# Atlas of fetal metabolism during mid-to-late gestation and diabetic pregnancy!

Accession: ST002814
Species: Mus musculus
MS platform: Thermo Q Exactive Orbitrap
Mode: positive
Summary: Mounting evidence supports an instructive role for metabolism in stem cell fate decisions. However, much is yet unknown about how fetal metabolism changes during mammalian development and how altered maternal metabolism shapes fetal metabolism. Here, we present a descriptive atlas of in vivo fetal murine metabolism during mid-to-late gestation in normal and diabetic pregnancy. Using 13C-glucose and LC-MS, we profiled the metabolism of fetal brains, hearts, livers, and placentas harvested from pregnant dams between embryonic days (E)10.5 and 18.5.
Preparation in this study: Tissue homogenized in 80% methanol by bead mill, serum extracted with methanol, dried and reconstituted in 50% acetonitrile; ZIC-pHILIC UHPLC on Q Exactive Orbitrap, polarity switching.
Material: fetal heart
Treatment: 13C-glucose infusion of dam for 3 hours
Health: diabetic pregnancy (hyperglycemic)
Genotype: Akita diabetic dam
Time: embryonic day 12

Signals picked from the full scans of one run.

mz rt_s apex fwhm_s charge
311.1985 688 6.7e3 27 -
286.8483 688 6.4e3 14 -
221.0735 688 5.2e3 31 -
87.0556 688 4.8e3 58 -
162.9286 691 2.6e4 97 -
201.1230 691 5.9e3 90 -
331.1726 691 5.1e3 34 -
422.0344 695 1.2e4 14 -
240.1700 695 1.1e4 62 -
268.8925 695 1.0e4 90 -
274.1750 695 6.6e3 41 -
194.0977 695 6.0e3 51 -
183.1375 695 5.4e3 62 -
227.1996 695 5.1e3 86 -
242.9065 695 4.9e3 34 -
598.0660 698 1.0e5 20 1
212.0118 698 5.9e4 17 -
603.0222 698 4.1e4 20 1
212.1146 698 2.7e4 41 -
405.0079 698 2.2e4 20 -
625.0041 698 1.9e4 20 -
604.0858 698 1.8e4 20 -
601.0757 698 1.6e4 17 -
222.9202 698 1.2e4 93 -
183.9743 698 8.1e3 96 -
609.0419 698 7.6e3 14 -
272.0319 698 6.4e3 72 -
208.1541 698 6.2e3 82 -
118.0507 698 6.2e3 48 -
340.2217 698 6.0e3 17 -
181.1218 698 6.0e3 86 -
152.0703 698 5.7e3 27 -
164.1278 702 4.2e4 27 -
372.2148 702 3.9e4 20 -
202.9211 702 3.2e4 100 -
174.1597 702 2.9e4 30 -
203.9553 702 2.6e4 100 -
205.0922 702 1.3e4 24 -
228.1698 702 1.1e4 27 -
113.0710 702 7.6e3 114 -
353.2057 702 7.5e3 288 -
172.1691 702 6.9e3 192 -
238.8974 702 6.5e3 80 -
205.1178 702 6.4e3 45 -
104.0425 702 6.3e3 92 -
140.0209 702 6.2e3 97 -
172.1094 702 5.1e3 45 -
447.3452 702 5.0e3 37 -
128.9533 705 8.4e4 100 -
212.1311 705 5.0e4 44 -
168.9456 705 3.4e4 100 -
186.9436 705 2.8e4 97 -
183.1097 705 2.4e4 20 -
212.0188 705 1.3e4 27 -
171.1851 705 1.1e4 68 -
242.9986 705 1.1e4 96 -
196.1173 705 1.1e4 142 -
243.1569 705 7.7e3 27 -
213.1116 705 5.5e3 103 -
274.0560 708 2.0e4 97 -
126.0524 708 8.7e3 114 -
304.9356 708 6.4e3 41 -
171.1200 708 5.3e3 27 -
135.0802 708 4.5e3 51 -
162.9065 712 1.8e4 38 -
136.9495 712 1.3e4 100 -
140.9712 712 7.5e3 62 -
174.0756 712 4.0e3 31 -
254.1603 715 1.7e4 38 -
184.8886 715 1.3e4 34 -
226.9356 715 1.3e4 93 -
194.9968 715 5.6e3 45 -
161.9984 715 5.3e3 31 -
208.9341 715 4.7e3 20 -
104.0744 715 4.7e3 21 -
120.9722 718 2.8e4 97 -
104.0824 718 7.1e3 64 -
334.0010 718 6.1e3 24 -
239.9634 718 5.7e3 38 -
373.9931 718 5.6e3 24 -
347.1410 722 2.4e4 27 -
197.0081 722 8.9e3 97 -
487.2116 722 7.1e3 17 -
369.1231 722 6.5e3 17 -
244.9322 722 6.2e3 38 -
156.9902 722 6.0e3 17 -
261.9451 722 4.8e3 41 -
282.9319 722 4.8e3 20 -
181.1330 722 4.2e3 21 -
325.1593 725 8.3e4 27 1
297.9593 725 7.6e3 90 -
203.9333 725 5.9e3 31 -
596.2889 725 5.7e3 54 -
153.0503 725 5.2e3 24 -
132.0765 729 3.0e4 14 -
266.9545 729 4.9e3 27 -
123.1167 729 4.5e3 61 -
273.9591 732 7.5e3 69 -
146.1285 732 5.6e3 34 -
230.1967 736 9.8e3 41 -
